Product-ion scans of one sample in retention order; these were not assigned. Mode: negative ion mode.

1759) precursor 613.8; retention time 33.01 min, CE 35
596.6 12
595.8 94
594.8 84
593.9 11
590.2 28
585.9 8
569.6 100
567.8 57
566.8 20
552.3 7
524.8 9
523.8 6
484.5 11
479.8 11
466.4 17

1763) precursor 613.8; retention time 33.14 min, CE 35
613.5 6
604.1 100
595.8 23
595.2 6
578.0 19
576.3 5
569.5 6
568.8 22
568.0 25
567.3 17
546.4 34
526.5 12
523.2 5
369.0 9

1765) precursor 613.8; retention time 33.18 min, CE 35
604.4 26
602.2 59
598.1 45
596.8 13
586.8 15
585.1 16
568.0 100
567.1 25
550.0 14
525.9 13
523.2 72
513.2 10
471.2 11
460.0 7
438.4 42
398.3 12
370.1 8
357.0 13

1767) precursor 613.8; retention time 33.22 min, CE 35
605.0 19
599.7 23
596.4 100
595.4 30
590.4 7
582.2 23
571.0 7
569.4 34
567.8 75
552.8 31
550.1 17
523.0 12
486.1 14

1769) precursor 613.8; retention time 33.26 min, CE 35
604.1 56
595.6 78
594.7 67
588.8 87
578.8 57
577.0 90
569.0 27
567.9 100
552.1 65
526.8 85
497.6 35

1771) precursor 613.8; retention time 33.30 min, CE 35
590.9 18
581.3 70
567.5 100

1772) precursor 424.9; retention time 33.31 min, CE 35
410.8 9
407.1 76
406.4 26
402.6 70
380.8 90
379.2 100
378.5 35
363.5 17
361.0 11
357.1 22
351.1 24
321.9 10
320.4 24
281.2 23
270.6 13

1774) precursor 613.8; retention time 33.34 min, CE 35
596.1 19
595.2 61
594.4 70
590.9 94
581.8 11
577.0 86
574.8 14
569.3 21
567.8 100
565.9 33
556.3 16
544.8 88
540.9 41
540.2 13
523.0 26
487.9 15
316.0 21

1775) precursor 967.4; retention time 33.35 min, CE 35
960.6 78
949.5 100
948.8 28
930.8 67
922.5 67
920.7 37
877.6 49

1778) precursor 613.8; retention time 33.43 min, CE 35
613.8 59
598.1 9
596.8 16
595.4 46
590.8 11
581.7 37
574.3 100
572.2 73
570.7 12
569.6 41
567.6 28
529.0 25
528.2 13
487.4 8
483.2 6
426.2 12
329.1 49

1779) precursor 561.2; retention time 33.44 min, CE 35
551.8 90
543.9 5
542.9 100
538.1 11
529.0 9
525.5 32
524.1 20
517.3 59
515.9 12
514.8 35
512.7 8
503.0 45
498.5 15
477.1 11
460.7 36
395.0 35
357.0 26
287.2 22

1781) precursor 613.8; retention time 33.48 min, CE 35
605.0 13
603.9 65
600.1 31
599.1 33
595.7 57
592.7 64
586.8 100
579.5 61
568.3 30
567.5 14
545.9 24
533.6 64
526.7 13
484.8 16
435.2 12
323.1 12
297.4 18

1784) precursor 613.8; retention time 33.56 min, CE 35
605.0 43
595.7 100
594.9 35
590.8 8
582.7 27
581.8 99
579.1 19
577.7 12
569.5 30
568.2 26
567.2 63
525.6 7
522.8 15
505.1 27

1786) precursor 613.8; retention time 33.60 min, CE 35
613.9 20
605.7 34
604.0 6
600.4 8
595.9 80
594.8 10
594.0 23
591.0 56
590.2 36
585.9 20
569.5 23
567.9 100
566.8 8
550.8 22
549.3 33
544.8 8
524.6 21
517.7 9
491.2 19
433.0 11
321.2 21
305.1 12

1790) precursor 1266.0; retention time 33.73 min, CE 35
1266.2 15
1245.9 4
1184.0 16
1142.9 27
1106.0 100

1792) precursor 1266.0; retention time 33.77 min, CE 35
1246.1 17
1238.4 25
1133.5 18
1106.3 100

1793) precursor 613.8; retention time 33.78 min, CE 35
605.0 14
604.3 13
598.4 40
596.9 8
595.4 16
589.6 47
578.1 20
567.8 85
551.9 32
545.0 32
527.9 100
526.0 21
521.8 59
485.0 25
464.2 13
218.7 23

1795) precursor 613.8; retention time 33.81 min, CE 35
604.7 37
600.5 26
596.0 100
590.8 58
587.7 12
577.9 21
570.2 14
568.0 11
567.3 57
538.3 24
526.6 15
517.7 11
513.4 76
294.1 12

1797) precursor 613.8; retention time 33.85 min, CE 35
604.1 77
594.9 13
578.0 100
572.4 31
569.5 34
568.1 72
566.0 11
521.7 11
509.2 18
279.1 27

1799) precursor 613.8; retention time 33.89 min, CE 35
604.0 8
599.6 18
596.0 11
595.1 100
591.4 22
590.5 24
585.5 13
584.1 17
582.0 13
581.4 20
577.8 3
569.6 9
568.9 22
568.1 17
567.0 22
551.9 5
549.0 15
539.8 14
539.1 4
526.1 5
519.9 34
470.3 17

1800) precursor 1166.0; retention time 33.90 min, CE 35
1147.9 5
1129.6 10
1006.0 100
357.7 4

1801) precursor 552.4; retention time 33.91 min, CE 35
543.0 63
535.8 7
535.0 82
533.7 48
529.4 13
525.6 57
523.1 22
520.5 22
513.5 33
508.7 100
507.0 49
505.9 87
496.9 23
477.9 10
422.1 9

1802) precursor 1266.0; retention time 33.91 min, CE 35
1248.0 4
1106.0 100
1006.1 17

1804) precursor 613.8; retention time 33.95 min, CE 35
604.8 100
595.5 62
590.8 59
567.8 37
567.1 35
541.0 77
526.0 25
480.7 7
213.0 18

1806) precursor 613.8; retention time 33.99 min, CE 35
613.6 46
599.9 17
595.8 50
594.8 45
590.5 73
589.1 39
585.7 22
584.6 16
582.4 100
567.9 46
546.0 28
539.8 18
522.2 12
466.8 18
440.1 16
411.9 34

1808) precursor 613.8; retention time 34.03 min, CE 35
613.9 7
605.0 54
597.3 20
596.0 80
595.0 30
590.5 100
585.8 10
581.3 10
571.5 34
570.1 64
569.2 7
567.8 12
566.9 51
565.3 90
552.3 26
533.0 6
531.1 7
525.6 14
485.5 29
371.9 16

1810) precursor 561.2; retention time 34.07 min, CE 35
551.7 24
543.0 19
542.1 11
538.2 100
527.8 12
527.1 43
516.6 16
516.0 18
515.2 58
500.0 5
497.1 7
493.2 5
481.1 7
455.1 6
450.6 6
449.1 33
444.6 22
346.8 11
340.2 10
192.1 10

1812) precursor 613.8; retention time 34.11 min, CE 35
604.4 100
599.7 13
598.2 54
596.8 42
595.9 20
590.7 58
586.9 21
569.6 25
567.8 72
561.1 29
559.4 19
523.5 13
518.0 19
512.8 54
481.9 13
451.1 15

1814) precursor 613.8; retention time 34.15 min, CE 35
603.9 17
595.8 23
594.9 20
590.4 30
582.8 40
577.8 16
570.2 13
568.2 100
567.1 42
559.8 8
553.9 6
521.8 22
396.1 12
298.6 12

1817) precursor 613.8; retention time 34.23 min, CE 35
613.7 43
605.3 28
604.1 100
595.9 34
595.0 90
590.2 68
567.1 63
550.1 35
540.6 22
527.1 31
502.3 18
493.1 36
485.2 33
451.2 16

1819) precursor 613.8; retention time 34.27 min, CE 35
605.3 21
596.2 7
595.1 100
591.4 62
584.8 19
583.9 9
583.1 45
569.7 27
568.0 15
562.1 12
557.2 18
551.7 7
550.1 10
455.6 8
438.1 8
422.7 11

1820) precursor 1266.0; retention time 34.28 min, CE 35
1219.3 26
1177.1 34
1106.0 100
1006.0 78

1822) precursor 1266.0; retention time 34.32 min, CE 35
1106.1 100
1006.0 8
415.2 12

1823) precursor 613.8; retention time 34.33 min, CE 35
603.8 26
598.6 23
596.1 11
590.8 30
590.1 45
570.3 29
568.0 37
567.0 68
548.9 33
540.7 100
539.2 13
538.4 17
529.6 88
523.9 36
521.7 29
483.0 42
397.1 30

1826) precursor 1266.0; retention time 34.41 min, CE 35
1244.2 100
1106.2 61
461.1 38

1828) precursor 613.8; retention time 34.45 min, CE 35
605.0 21
595.7 49
594.6 7
593.2 14
591.0 76
577.9 12
572.2 37
568.7 11
568.0 17
567.3 100
548.8 85
546.2 9
527.1 21
523.9 18
517.8 7
515.4 10
508.8 14
412.3 6

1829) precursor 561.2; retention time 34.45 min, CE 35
560.9 71
552.1 51
542.9 90
539.0 40
538.4 12
537.6 100
530.4 39
525.1 11
519.8 54
517.9 12
517.0 39
515.1 86
503.6 25
497.0 21
495.8 12
492.9 29
458.9 17
414.9 19
325.4 25
315.2 12

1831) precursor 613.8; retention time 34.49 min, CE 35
600.4 18
595.8 100
595.0 58
590.8 42
581.3 11
577.8 42
569.7 53
567.6 23
522.9 41
442.9 10
354.2 23

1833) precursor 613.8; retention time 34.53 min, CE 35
614.0 13
605.0 21
596.4 7
595.4 45
592.4 49
591.4 15
590.3 15
583.2 19
580.3 12
579.0 25
569.7 19
567.9 100
529.0 24
511.1 12
245.0 7

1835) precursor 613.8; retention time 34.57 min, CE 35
604.9 100
597.0 8
595.9 7
594.7 29
581.4 27
568.8 19
567.6 16
550.9 49

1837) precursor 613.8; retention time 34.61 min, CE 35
613.5 24
596.3 75
591.4 51
582.4 18
567.2 19
559.3 60
556.2 34
549.8 18
529.8 10
523.7 90
499.2 100
483.1 78

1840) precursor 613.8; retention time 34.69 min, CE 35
604.4 42
598.5 9
596.0 100
590.6 74
582.4 27
578.0 8
569.2 8
567.9 34
567.0 8
555.0 7
524.7 9
522.7 16
521.3 11
451.3 6
204.8 6

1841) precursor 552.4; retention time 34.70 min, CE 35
544.0 18
543.2 54
538.0 12
535.2 35
533.0 7
530.1 18
526.8 17
523.7 100
510.1 7
508.9 9
507.0 39
506.1 37
483.9 29
483.2 8
480.1 5
477.2 9
463.0 8
432.9 18
397.1 14
319.0 7
227.3 7

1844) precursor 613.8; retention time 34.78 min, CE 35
598.1 7
596.1 56
589.9 100
583.1 13
576.8 11
568.2 6
566.9 47
559.0 7
552.8 22
548.9 29
546.3 26
531.4 9
527.6 25
433.1 23
346.2 10

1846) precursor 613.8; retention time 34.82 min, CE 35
614.1 28
598.4 23
595.6 85
585.4 23
580.4 42
574.5 63
573.8 100
568.1 12
566.8 28
549.5 28
546.0 13
392.0 19

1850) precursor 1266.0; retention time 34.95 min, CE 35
1234.3 76
1175.9 28
1105.8 100
1006.4 40

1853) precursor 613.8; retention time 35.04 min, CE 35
595.8 97
590.3 100
551.3 37
550.4 14
329.2 12
248.2 15

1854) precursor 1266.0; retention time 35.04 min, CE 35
1196.3 60
1106.0 100

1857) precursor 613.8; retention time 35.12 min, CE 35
605.8 53
595.8 65
581.5 15
570.1 27
567.7 94
567.0 100
552.9 32
545.8 52
540.9 14
539.0 12
526.9 23
523.8 18
503.7 11
484.1 9
427.5 74
421.2 26
418.1 49
404.8 36

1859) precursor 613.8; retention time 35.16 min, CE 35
605.1 63
604.5 53
595.8 100
581.4 50
570.3 31
569.5 20
567.9 67
558.2 14
546.2 38
545.1 19
541.7 13
522.7 41
456.2 14
402.1 66
219.1 20

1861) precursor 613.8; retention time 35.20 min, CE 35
604.5 100
596.7 22
595.1 17
581.8 65
577.2 10
567.8 11
551.0 13
548.9 18
539.7 11
528.0 21
524.1 10

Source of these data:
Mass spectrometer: LTQ-FT (Thermo Fisher Scientific)
Sample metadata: blank or medium control
Title: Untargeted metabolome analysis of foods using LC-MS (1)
